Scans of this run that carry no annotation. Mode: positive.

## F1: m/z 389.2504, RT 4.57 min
(130.9927 9) (157.0959 10) (166.0559 9) (171.0610 10) (185.0678 9) (191.0724 9) (191.1055 9) (232.0173 10) (259.1259 9) (285.1079 10) (286.1323 12) (287.1571 13) (303.1224 15) (315.0418 11) (317.1685 14) (319.1210 9) (357.1994 16) (389.2478 100)

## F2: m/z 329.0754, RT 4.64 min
(105.0735 4) (117.0681 4) (121.1006 6) (133.0999 5) (145.0657 4) (145.1019 8) (148.1226 4) (161.0924 4) (185.1289 12) (187.1177 4) (201.0282 4) (203.0259 5) (203.1033 6) (231.1405 4) (232.1444 7) (271.0675 5) (286.1608 4) (329.0750 100)

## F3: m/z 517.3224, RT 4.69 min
(180.0874 12) (185.0435 12) (207.0786 14) (234.1808 12) (258.1772 12) (313.6833 15) (317.0870 12) (319.1317 12) (334.1739 16) (338.8326 12) (347.2407 17) (352.6916 12) (413.2771 12) (443.1903 13) (494.1566 13) (499.3119 17) (515.2703 27) (517.3286 100)

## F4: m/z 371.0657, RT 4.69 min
(107.0844 10) (116.0915 7) (145.1163 9) (147.1143 11) (162.1297 8) (170.1096 10) (171.1052 7) (195.1186 9) (240.9911 7) (309.0965 7) (329.0741 87) (330.0741 32) (331.0728 100) (331.1194 12) (332.0731 14) (353.0630 8) (354.0609 7) (371.0619 8)

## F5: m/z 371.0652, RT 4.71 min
(103.0554 7) (111.0467 8) (121.0653 7) (121.0981 12) (122.1077 13) (123.1056 8) (159.1143 8) (161.1354 7) (183.1371 7) (329.0733 97) (329.1324 11) (330.0754 24) (330.1408 8) (331.0734 100) (332.0762 11) (351.0606 11) (353.0540 12) (369.2676 10)

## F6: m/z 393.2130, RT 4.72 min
(183.0617 6) (184.1107 6) (231.1360 8) (263.0925 8) (290.0696 6) (332.0962 6) (351.0573 87) (352.0589 18) (353.0547 100) (354.0586 25) (355.0601 7) (369.0657 31) (370.0742 9) (371.0633 25) (372.0798 6) (390.2217 6) (391.2370 8) (393.2082 16)

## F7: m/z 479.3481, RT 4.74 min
(109.1020 6) (138.1263 6) (153.0883 6) (163.1417 9) (184.1334 24) (185.1429 11) (253.1951 7) (254.2000 7) (268.1489 16) (270.1688 12) (281.1881 11) (299.1945 11) (300.2030 12) (346.2961 6) (364.2843 20) (420.2939 9) (477.3412 13) (479.3477 100)

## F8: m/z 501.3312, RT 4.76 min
(116.0703 1) (181.1685 1) (253.1921 1) (292.1489 2) (306.1316 1) (321.1792 1) (358.1518 1) (372.1085 1) (386.2665 1) (404.2773 13) (405.2783 5) (474.3361 1) (474.3925 1) (479.1467 1) (483.3236 1) (484.3172 1) (499.3130 4) (501.3325 100)

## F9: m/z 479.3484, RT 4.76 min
(109.1012 8) (116.0682 8) (156.1387 24) (166.1207 13) (167.1250 7) (184.1323 34) (185.1374 12) (268.1548 9) (281.1852 10) (299.2014 26) (312.8948 7) (336.2986 7) (364.2801 11) (365.2888 9) (461.3271 10) (463.3085 7) (477.3343 12) (479.3482 100)

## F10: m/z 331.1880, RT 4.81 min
(113.0236 9) (185.1360 11) (190.0941 11) (203.1044 59) (204.1104 10) (204.1379 10) (205.1416 12) (229.0788 9) (243.1383 9) (244.1435 100) (245.1472 27) (261.1478 9) (269.1090 13) (285.1455 22) (329.0759 64) (329.1425 15) (329.1686 9) (331.1880 88)

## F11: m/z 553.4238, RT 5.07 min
(93.0701 7) (120.0928 7) (145.1008 7) (158.1068 7) (160.0434 7) (183.1152 7) (187.1424 7) (197.1380 7) (198.1413 7) (220.1765 7) (235.1331 9) (246.1195 7) (259.1678 7) (317.2236 11) (327.2309 9) (535.4131 7) (550.8450 9) (553.4272 100)

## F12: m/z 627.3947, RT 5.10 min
(245.1140 11) (313.1792 14) (314.1978 14) (315.1611 35) (317.2073 90) (318.2147 29) (331.1892 100) (332.1895 25) (333.1730 69) (334.1750 18) (334.2358 14) (347.1463 9) (351.1876 28) (352.1894 8) (591.3642 14) (609.3732 15) (610.3911 8) (627.3917 28)

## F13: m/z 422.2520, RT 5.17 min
(144.1009 10) (151.0602 7) (154.0878 8) (164.0697 13) (165.0711 6) (166.0818 29) (182.0836 6) (228.1228 31) (250.1053 100) (251.1107 18) (268.1147 9) (283.1009 20) (306.1309 22) (307.1335 11) (315.1656 9) (333.1741 11) (343.0706 10) (422.2526 14)

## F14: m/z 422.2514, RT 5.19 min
(151.0616 8) (154.0849 9) (164.0704 7) (165.0622 7) (166.0836 33) (182.0808 12) (222.1075 8) (228.1219 26) (232.0917 7) (250.1049 100) (251.1080 30) (268.1125 13) (283.1035 16) (306.1316 7) (329.1384 10) (333.1730 9) (343.0696 9) (422.2483 17)

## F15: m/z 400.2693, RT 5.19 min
(98.0937 16) (142.0847 28) (144.1030 52) (152.1071 18) (167.1418 16) (180.1005 32) (180.1248 13) (193.1590 17) (221.2081 12) (224.9149 14) (226.1101 19) (254.1378 100) (255.1427 19) (291.1302 13) (363.2008 13) (365.1378 12) (366.2639 91) (367.2667 32)

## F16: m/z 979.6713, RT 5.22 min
(135.1159 7) (233.0766 8) (258.1562 8) (265.1745 7) (357.1725 8) (422.2429 8) (490.1477 8) (499.3144 15) (501.3302 100) (501.3948 8) (502.3330 33) (502.4025 8) (503.3398 11) (504.3595 7) (535.0679 8) (560.1937 7) (740.4174 8) (773.6499 10)

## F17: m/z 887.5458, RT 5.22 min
(139.0375 7) (154.0896 7) (250.1023 6) (251.0995 6) (319.1674 8) (323.1228 9) (391.1856 6) (404.2730 7) (409.1996 13) (429.2653 6) (459.2490 6) (501.3295 100) (502.3304 57) (503.3326 8) (517.3378 8) (633.0820 6) (637.1749 6) (743.6812 6)

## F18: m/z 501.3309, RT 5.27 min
(156.0896 2) (164.0792 3) (167.0627 2) (171.0582 2) (291.1685 2) (303.1650 3) (306.1281 3) (345.1393 2) (353.1212 2) (386.2665 4) (404.2754 22) (405.2791 6) (422.2453 2) (444.0325 2) (483.3157 3) (484.3131 3) (499.3138 5) (501.3282 100)

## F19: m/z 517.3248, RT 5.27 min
(136.0357 8) (147.0779 8) (149.0857 9) (166.1302 9) (176.1059 9) (206.0757 8) (209.0766 13) (278.1358 50) (279.1439 8) (301.1613 9) (303.1683 19) (306.1376 9) (389.1997 9) (405.2803 10) (471.3186 8) (483.3199 15) (484.3174 8) (517.3241 100)

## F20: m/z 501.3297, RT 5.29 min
(164.0639 4) (182.0235 3) (212.9913 3) (215.0148 2) (250.1029 12) (290.1357 3) (301.1522 5) (306.1276 3) (386.2660 4) (404.2748 11) (405.2759 7) (421.7272 3) (436.2643 4) (483.3225 5) (484.3112 3) (499.2706 4) (499.3152 15) (501.3302 100)

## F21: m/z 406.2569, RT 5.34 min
(151.1119 4) (166.0824 8) (191.0969 4) (222.1166 4) (250.1056 20) (253.1721 5) (268.0956 4) (279.1270 4) (283.1001 6) (291.1547 4) (299.1247 4) (318.8681 5) (319.1347 4) (323.1292 8) (363.1613 7) (379.8562 4) (404.2404 42) (406.2539 100)

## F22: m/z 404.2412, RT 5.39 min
(131.0836 7) (133.0989 15) (165.1260 8) (171.0451 6) (175.0666 7) (185.0567 8) (247.0892 7) (250.1054 7) (251.1116 7) (254.1452 7) (259.1319 7) (265.1318 7) (267.1416 6) (289.1849 7) (339.1963 8) (344.1281 7) (402.2332 9) (404.2401 100)

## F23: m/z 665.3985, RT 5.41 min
(134.0306 8) (159.0753 9) (201.0823 11) (227.1007 19) (232.1689 9) (268.1381 9) (269.1468 8) (315.1513 12) (325.1472 8) (328.1436 10) (337.1700 12) (353.2038 8) (355.1852 100) (356.1942 17) (357.2475 9) (375.1750 9) (377.1695 12) (665.4035 8)

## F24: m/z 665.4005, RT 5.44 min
(103.9846 7) (159.0377 16) (187.0724 8) (217.0798 7) (228.1059 10) (229.0776 7) (246.1598 9) (259.1259 8) (267.1321 9) (268.1407 24) (283.1253 12) (285.1423 10) (337.1782 15) (355.1868 100) (356.1860 7) (359.2169 9) (375.1839 7) (475.7753 7)

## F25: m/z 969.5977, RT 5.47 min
(211.0638 14) (229.0718 20) (261.1161 18) (279.1262 43) (291.1261 46) (297.1360 32) (309.1372 38) (331.1570 87) (332.1590 19) (333.1704 20) (349.1679 100) (350.1740 26) (355.1842 17) (367.1790 51) (571.3265 15) (641.3738 13) (659.3829 40) (660.3831 16)

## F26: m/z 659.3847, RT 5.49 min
(223.0684 20) (229.0736 42) (259.0835 21) (261.1163 56) (269.1057 26) (279.1267 98) (291.1240 61) (292.1305 21) (297.1384 56) (309.1356 47) (317.1515 17) (320.1541 20) (331.1556 99) (332.1624 26) (347.1214 21) (349.1682 100) (350.1704 19) (367.1790 46)

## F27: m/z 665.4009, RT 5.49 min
(159.0381 3) (187.0681 4) (227.1018 11) (228.1095 3) (229.0805 7) (267.1307 9) (268.1391 19) (269.1400 3) (285.1422 6) (297.1414 4) (333.2055 4) (335.1575 2) (337.1745 9) (353.1608 3) (355.1844 100) (356.1888 24) (357.1943 7) (359.2167 4)

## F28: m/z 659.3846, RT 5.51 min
(185.0449 15) (211.0653 26) (229.0740 25) (241.0744 23) (247.0854 27) (261.1138 46) (279.1248 57) (280.1258 21) (291.1250 54) (292.1267 18) (297.1365 58) (309.1351 22) (331.1597 75) (332.1604 27) (349.1665 100) (350.1709 22) (353.1599 14) (367.1797 33)

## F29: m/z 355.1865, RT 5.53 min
(159.1147 13) (190.0929 14) (229.0835 29) (229.1200 42) (257.1156 13) (268.1405 14) (270.1584 100) (271.1587 29) (283.1237 14) (287.1646 14) (293.2129 14) (316.1731 14) (337.1758 28) (338.1839 22) (349.1674 19) (352.2556 14) (353.1790 14) (355.1853 51)

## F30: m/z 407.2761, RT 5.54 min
(153.0732 5) (173.0921 8) (175.0747 6) (199.0609 6) (219.1349 6) (235.1258 5) (247.1298 5) (275.2030 6) (287.1578 11) (297.1490 6) (315.1935 17) (333.2025 13) (361.2044 5) (364.1912 6) (404.2674 6) (405.1922 5) (405.2599 7) (407.2744 100)

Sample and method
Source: Cyanobacteria
MS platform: maXis
Preparation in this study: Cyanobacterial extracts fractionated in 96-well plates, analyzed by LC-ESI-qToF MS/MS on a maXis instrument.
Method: LC-ESI-qToF MS/MS, maXis
Project: Cyanobacteria
